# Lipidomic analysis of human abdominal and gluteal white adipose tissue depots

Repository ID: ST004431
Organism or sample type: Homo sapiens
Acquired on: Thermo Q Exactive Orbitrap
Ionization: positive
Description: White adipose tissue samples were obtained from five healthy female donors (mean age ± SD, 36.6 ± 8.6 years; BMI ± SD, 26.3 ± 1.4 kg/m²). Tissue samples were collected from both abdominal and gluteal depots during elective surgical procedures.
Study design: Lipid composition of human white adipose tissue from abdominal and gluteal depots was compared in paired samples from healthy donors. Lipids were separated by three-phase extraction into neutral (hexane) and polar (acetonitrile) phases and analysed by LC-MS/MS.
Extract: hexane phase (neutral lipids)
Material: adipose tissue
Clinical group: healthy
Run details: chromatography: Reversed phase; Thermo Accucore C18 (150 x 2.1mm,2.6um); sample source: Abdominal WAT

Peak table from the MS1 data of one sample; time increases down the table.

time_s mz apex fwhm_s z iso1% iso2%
581 461.341 1.2e6 13 1 29 -
581 433.366 6.0e4 11 - - -
581 259.916 5.5e4 35 - - -
584 385.155 7.1e4 133 - - -
584 645.468 5.0e4 11 - - -
586 562.484 8.9e4 35 - - -
586 520.334 6.1e4 109 - - -
586 424.203 5.4e4 85 - - -
586 263.237 5.2e4 43 - - -
589 539.408 2.4e5 35 1 41 -
589 363.253 5.6e4 46 - - -
589 555.382 5.4e4 13 - - -
592 606.511 1.4e5 11 - - -
592 396.368 9.8e4 291 - - -
592 888.766 7.7e4 187 - - -
592 479.263 5.6e4 43 - - -
592 252.998 5.4e4 62 - - -
592 359.859 5.2e4 13 - - -
592 793.676 5.1e4 24 - - -
595 580.495 1.3e5 13 - - -
595 358.854 1.0e5 344 - - -
595 758.570 7.5e4 46 - - -
595 265.217 6.7e4 200 - - -
595 522.854 5.5e4 56 - - -
595 363.311 5.2e4 27 - - -
595 741.644 4.8e4 16 - - -
595 402.358 4.8e4 16 - - -
597 522.598 2.6e5 35 1 38 -
597 647.424 1.5e5 22 1 43 -
597 447.383 1.1e5 67 - - -
597 628.499 5.7e4 11 - - -
600 396.907 7.4e4 240 - - -
600 401.218 4.6e4 22 - - -
602 998.290 6.8e5 11 1 99 90
602 552.433 8.1e4 13 - - -
602 491.375 5.4e4 22 - - -
605 519.440 1.9e5 46 - - -
605 632.528 1.8e5 11 - - -
605 483.380 7.0e4 43 - - -
608 561.111 6.6e4 56 - - -
608 450.358 6.4e4 46 - - -
611 253.180 5.5e4 29 - - -
613 335.126 5.1e5 232 1 21 -
613 531.487 2.6e5 13 - - -
613 569.400 7.2e4 11 - - -
613 711.598 6.6e4 115 - - -
613 452.235 6.4e4 40 - - -
613 385.235 5.9e4 32 - - -
616 521.319 7.8e5 13 1 37 -
616 509.505 4.8e5 16 1 40 -
616 554.428 1.2e5 32 - - -
616 374.064 7.8e4 62 - - -
619 478.845 7.8e4 229 - - -
619 257.136 7.5e4 171 - - -
619 563.822 6.6e4 51 - - -
621 518.458 9.1e5 19 1 35 -
621 473.400 8.8e5 16 1 34 -
621 531.442 6.3e5 19 1 37 -
621 343.132 2.9e5 27 - - -
621 385.179 2.9e5 27 - - -
621 905.837 2.2e5 754 1 46 -
621 415.106 1.2e5 27 - - -
621 511.356 1.2e5 13 - - -
621 497.457 1.1e5 35 - - -
621 504.442 1.0e5 13 - - -
621 414.431 9.7e4 11 - - -
621 872.772 9.5e4 355 - - -
621 411.120 8.8e4 93 - - -
621 426.842 8.7e4 285 - - -
621 257.190 7.3e4 115 - - -
621 398.174 7.2e4 11 - - -
621 540.427 7.1e4 11 - - -
621 737.613 6.2e4 11 - - -
624 369.352 1.6e6 16 1 30 -
624 357.147 8.7e5 21 1 18 -
624 371.163 6.6e5 21 1 20 -
624 780.636 4.2e5 24 1 50 -
624 672.543 3.8e5 16 1 49 -
624 580.495 3.0e5 11 - - -
624 585.450 1.8e5 13 - - -
624 425.135 1.6e5 347 - - -
624 686.558 1.4e5 11 - - -
624 950.804 1.2e5 13 - - -
624 477.097 1.1e5 19 - - -
624 442.126 1.1e5 470 - - -
624 556.531 1.0e5 11 - - -
624 365.278 1.0e5 13 - - -
624 893.800 9.3e4 315 - - -
624 514.484 9.2e4 35 - - -
624 429.123 8.7e4 104 - - -
624 313.097 7.1e4 11 - - -
624 383.331 6.8e4 13 - - -
624 342.869 6.5e4 139 - - -
624 880.826 6.3e4 43 - - -
624 256.962 6.0e4 51 - - -
627 662.501 2.7e5 16 - - -
627 546.488 1.7e5 13 - - -
627 642.532 1.3e5 19 - - -
627 511.474 1.3e5 11 - - -
627 901.806 1.1e5 312 - - -
627 881.759 9.6e4 56 - - -
627 507.139 7.9e4 269 - - -
627 504.861 7.7e4 226 - - -
627 629.555 7.7e4 221 - - -
627 544.421 7.6e4 21 - - -
627 651.867 7.1e4 136 - - -
627 863.754 6.9e4 176 - - -
627 460.364 6.4e4 48 - - -
627 692.836 6.0e4 93 - - -
627 494.354 5.9e4 21 - - -
627 261.093 5.8e4 54 - - -
629 774.253 1.1e6 19 1 66 50
629 554.515 2.9e5 16 - - -
629 576.498 2.9e5 13 - - -
629 533.455 2.0e5 19 - - -
629 536.504 1.7e5 19 - - -
629 862.786 8.4e4 285 - - -
629 429.261 7.8e4 229 - - -
629 346.881 5.9e4 24 - - -
632 577.444 8.9e5 8 1 29 -
632 561.450 8.0e5 16 1 34 -
632 556.494 6.9e5 11 1 39 -
632 461.328 1.7e5 399 - - -
635 852.796 2.9e5 711 - - -
635 751.522 2.5e5 13 - - -
635 754.619 1.8e5 21 - - -
635 383.316 1.6e5 16 - - -
635 792.709 1.1e5 43 - - -
635 353.269 9.6e4 401 - - -
635 454.866 9.3e4 342 - - -
637 736.543 1.5e6 19 1 62 17
637 752.538 1.3e6 16 1 47 17
637 731.491 1.0e6 16 1 52 -
637 664.411 1.0e6 13 - - -
637 721.507 8.9e5 13 1 42 -
637 745.491 8.1e5 16 1 46 -
637 821.409 7.7e5 11 - - -
637 706.494 6.4e5 13 1 43 -
637 770.414 5.9e5 13 - - -
637 780.534 4.7e5 16 1 54 -
637 743.393 3.8e5 16 - - -
637 563.467 3.2e5 11 - - -
637 792.605 3.1e5 13 1 44 -
637 670.410 2.5e5 13 - - -
637 648.428 2.4e5 11 - - -
637 528.499 2.1e5 40 - - -
637 668.619 2.0e5 21 - - -
637 505.353 1.4e5 80 - - -
637 668.546 1.2e5 51 - - -
637 283.227 9.0e4 29 - - -
640 663.408 1.3e6 16 - - -
640 483.377 2.3e5 13 - - -
640 268.212 1.7e5 121 - - -
640 436.872 1.3e5 641 - - -
640 255.160 1.2e5 81 - - -
640 586.542 1.0e5 339 - - -
640 304.155 9.9e4 489 - - -
643 835.524 4.6e5 19 1 67 -
643 1075.711 4.0e5 22 1 80 44
643 1045.649 3.0e5 16 1 50 -
643 750.522 2.0e5 19 - - -
643 751.553 1.8e5 16 - - -
645 564.499 9.3e5 8 1 42 -
645 547.473 8.3e5 11 - - -
648 582.510 1.1e6 14 1 41 -
648 608.526 8.5e5 19 1 40 -
648 301.901 9.1e4 156 - - -
648 334.876 7.9e4 150 - - -
651 587.465 6.4e5 14 1 37 -
651 613.481 3.7e5 16 - - -
651 614.484 3.5e5 81 - - -
651 300.896 2.2e5 755 - - -
651 533.455 1.7e5 16 - - -
651 337.274 9.9e4 19 - - -
651 265.217 8.2e4 187 - - -
651 692.836 5.8e4 14 - - -
653 629.456 1.3e5 14 - - -
653 786.601 8.5e4 19 - - -
653 284.870 8.2e4 116 - - -
653 817.573 7.8e4 68 - - -
656 358.368 1.4e5 416 - - -
656 571.932 1.1e5 311 - - -
659 550.219 3.9e5 13 1 57 -
659 603.461 1.4e5 24 - - -
659 290.867 1.2e5 156 - - -
659 514.377 7.1e4 32 - - -
659 378.901 6.0e4 11 - - -
662 634.542 1.2e6 22 1 46 -
662 639.497 6.3e5 21 1 34 -
662 1072.309 5.3e5 11 1 98 100
662 598.506 2.4e5 22 1 51 -
662 507.139 9.3e4 156 - - -
664 307.857 8.2e4 153 - - -
664 518.458 7.9e4 24 - - -
664 623.453 7.5e4 19 - - -
664 760.585 7.4e4 22 - - -
667 546.456 4.5e5 13 1 31 -
667 927.673 1.1e5 11 - - -
667 527.906 9.1e4 153 - - -
667 342.869 7.4e4 78 - - -
667 301.293 6.9e4 73 - - -
667 263.237 6.5e4 11 - - -
670 432.281 9.5e4 319 - - -
670 598.445 7.3e4 76 - - -
670 374.063 6.8e4 13 - - -
670 514.411 6.6e4 24 - - -
670 456.141 6.5e4 78 - - -
670 505.892 6.1e4 51 - - -
670 504.361 6.0e4 67 - - -
672 538.520 6.5e5 13 1 39 -
672 560.502 4.6e5 11 1 32 -
672 520.510 2.0e5 11 - - -
672 551.425 1.7e5 13 - - -
672 550.418 1.2e5 132 - - -
672 655.472 1.1e5 19 - - -
672 656.547 7.6e4 30 - - -
672 591.461 5.5e4 13 - - -
675 375.322 8.2e4 115 - - -
675 734.570 7.4e4 19 - - -
675 709.826 6.2e4 40 - - -
675 414.868 6.0e4 51 - - -
678 608.526 7.1e5 13 1 42 -
678 613.482 4.3e5 13 - - -
678 624.521 2.8e5 19 1 37 -
678 536.166 1.6e5 70 - - -
678 629.478 1.4e5 21 - - -
678 270.280 1.0e5 86 - - -
678 532.883 5.9e4 38 - - -
678 513.389 4.8e4 30 - - -
680 710.593 1.6e5 212 - - -
680 615.489 9.3e4 65 - - -
680 575.466 7.0e4 27 - - -
680 601.442 6.0e4 40 - - -
680 794.653 5.5e4 21 - - -
680 460.364 5.3e4 32 - - -
683 715.550 5.4e4 13 - - -
686 736.610 1.2e5 252 1 47 -
686 443.833 5.6e4 30 - - -
688 686.557 2.1e5 16 1 41 -
688 550.630 1.0e5 75 - - -
688 711.597 7.8e4 150 - - -
691 658.542 5.0e5 14 1 44 -
691 663.496 2.9e5 11 - - -
691 768.706 5.4e4 30 - - -
694 596.527 1.5e5 14 - - -
694 601.482 1.4e5 11 - - -
694 586.505 1.4e5 24 - - -
694 768.636 4.9e4 16 - - -
696 285.207 6.2e4 24 - - -
696 359.860 5.3e4 35 - - -
699 848.273 6.3e5 11 1 81 66
702 442.126 9.4e4 156 - - -
702 439.872 7.1e4 86 - - -
702 284.911 7.0e4 70 - - -
702 372.067 6.0e4 51 - - -
702 641.592 5.4e4 19 - - -
702 668.548 5.3e4 14 - - -
705 582.594 1.5e6 16 1 40 8
705 575.491 3.8e5 13 - - -
705 568.579 1.5e5 11 - - -
705 593.945 1.2e5 271 - - -
705 618.568 1.1e5 11 - - -
705 358.854 1.0e5 153 - - -
705 494.831 6.2e4 13 - - -
705 374.064 5.9e4 30 - - -
705 263.237 5.6e4 27 - - -
705 261.093 5.6e4 19 - - -
705 719.855 5.4e4 32 - - -
705 917.801 5.2e4 22 - - -
707 372.136 1.0e5 313 - - -
707 417.804 7.2e4 46 - - -
707 424.203 6.9e4 81 - - -
707 483.379 6.4e4 38 - - -
707 252.998 5.7e4 11 - - -
710 504.861 7.9e4 84 - - -
710 546.832 7.5e4 78 - - -
710 532.531 6.3e4 11 - - -
713 675.517 1.1e5 41 - - -
713 426.842 8.7e4 150 - - -
713 754.619 6.0e4 30 - - -
716 665.513 2.3e5 19 1 39 -
716 670.562 2.1e5 38 1 45 -
716 317.115 8.8e4 145 - - -
716 681.997 8.7e4 161 - - -
716 385.235 5.6e4 38 - - -
718 660.557 4.1e5 19 1 43 -
718 1146.328 4.0e5 11 1 101 100
718 634.541 3.6e5 13 - - -
718 639.497 2.2e5 11 - - -
718 557.415 8.2e4 67 - - -
718 409.272 6.5e4 62 - - -
721 710.474 8.1e5 13 1 51 -
721 657.468 2.2e5 11 - - -
721 676.530 2.1e5 11 - - -
721 400.182 8.1e4 81 - - -
724 605.455 7.3e5 13 1 40 -
724 744.170 3.2e5 13 1 76 58
724 633.489 2.9e5 11 - - -
724 549.488 2.6e5 16 1 39 -
724 311.258 2.5e5 21 - - -
724 285.243 1.6e5 21 - - -
724 469.330 1.4e5 182 - - -
724 696.650 1.1e5 11 - - -
724 722.594 7.9e4 148 - - -
724 746.565 7.4e4 113 - - -
724 363.253 6.3e4 21 - - -
726 558.510 5.4e5 13 - - -
726 696.577 1.3e5 110 1 53 -
726 623.453 9.0e4 35 - - -
726 907.776 6.8e4 19 - - -
726 578.523 6.2e4 51 - - -
726 404.301 5.8e4 19 - - -
726 647.384 5.7e4 46 - - -
729 702.537 1.2e5 174 - - -
729 457.273 6.7e4 86 - - -
732 657.487 1.2e6 13 1 39 12
732 664.588 5.8e5 13 1 47 -
732 601.523 5.1e5 21 1 39 -
732 685.520 4.4e5 13 - - -
732 551.552 1.2e5 11 - - -
732 728.606 9.4e4 11 - - -
732 328.321 6.2e4 45 - - -
732 614.820 6.1e4 73 - - -
734 700.574 1.4e5 46 - - -
734 490.401 1.2e5 11 - - -
734 689.533 1.2e5 40 - - -
734 363.228 5.7e4 27 - - -
737 406.281 5.7e5 354 1 26 -
737 337.274 4.9e5 16 1 22 -
737 575.504 4.8e5 13 1 42 -
737 564.500 3.5e5 13 - - -
737 569.455 2.1e5 13 - - -
737 684.579 1.7e5 56 1 53 -
737 298.347 1.3e5 397 - - -
740 631.470 1.4e6 13 1 41 -
740 600.521 7.5e5 32 - - -
740 659.505 5.8e5 11 - - -
740 605.477 4.6e5 27 1 39 -
740 683.484 3.5e5 13 - - -
740 574.542 1.9e5 13 - - -
740 621.450 1.5e5 24 - - -
740 314.277 1.4e5 24 - - -
740 615.958 1.3e5 316 - - -
740 324.217 1.2e5 316 - - -
740 263.237 9.0e4 27 - - -
740 904.764 8.6e4 91 - - -
740 266.173 8.4e4 177 - - -
740 502.411 7.8e4 156 - - -
740 535.401 7.1e4 163 - - -
740 476.308 7.0e4 118 - - -
740 359.205 6.9e4 142 - - -
740 504.361 6.7e4 19 - - -
740 682.364 6.2e4 89 - - -
740 252.997 6.1e4 32 - - -
742 524.541 2.5e5 11 - - -
742 414.183 8.4e4 171 - - -
742 337.235 7.2e4 61 - - -
742 253.180 6.8e4 45 - - -
745 393.299 5.0e5 182 - - -
745 550.557 4.0e5 13 - - -
745 934.809 2.8e5 13 - - -
745 939.764 2.7e5 11 - - -
745 666.532 1.7e5 11 - - -
745 301.293 6.7e4 43 - - -
745 372.067 6.1e4 45 - - -
745 409.272 5.8e4 37 - - -
748 545.509 3.1e5 11 - - -
748 577.482 1.5e5 13 - - -
748 725.612 9.5e4 273 - - -
748 408.230 9.1e4 260 - - -
748 704.010 7.8e4 37 - - -
748 651.336 6.7e4 24 - - -
748 315.253 6.4e4 29 - - -
748 255.160 6.1e4 19 - - -
750 626.537 1.0e6 35 1 39 -
750 631.492 5.8e5 32 1 44 -
750 662.573 2.0e5 13 - - -
750 908.792 1.6e5 13 - - -
750 538.521 1.4e5 11 - - -
750 647.465 1.4e5 32 - - -
750 667.531 1.3e5 16 - - -
750 601.474 1.2e5 11 - - -
750 703.546 8.9e4 48 - - -
750 412.854 8.8e4 156 - - -
753 268.199 6.0e4 32 - - -
753 374.064 5.9e4 27 - - -
756 551.552 2.6e5 11 - - -
756 573.534 1.6e5 11 - - -
756 505.353 6.6e4 53 - - -
756 375.845 6.2e4 24 - - -
758 906.777 6.2e4 16 - - -
761 529.463 4.7e5 11 1 36 -
761 597.487 4.5e5 11 - - -
761 624.557 2.6e5 13 - - -
761 629.513 2.1e5 13 - - -
761 532.883 6.6e4 69 - - -
761 363.311 6.4e4 19 - - -
764 738.625 5.2e5 40 1 56 -
764 922.292 5.0e5 11 1 85 74
764 568.428 3.3e5 13 - - -
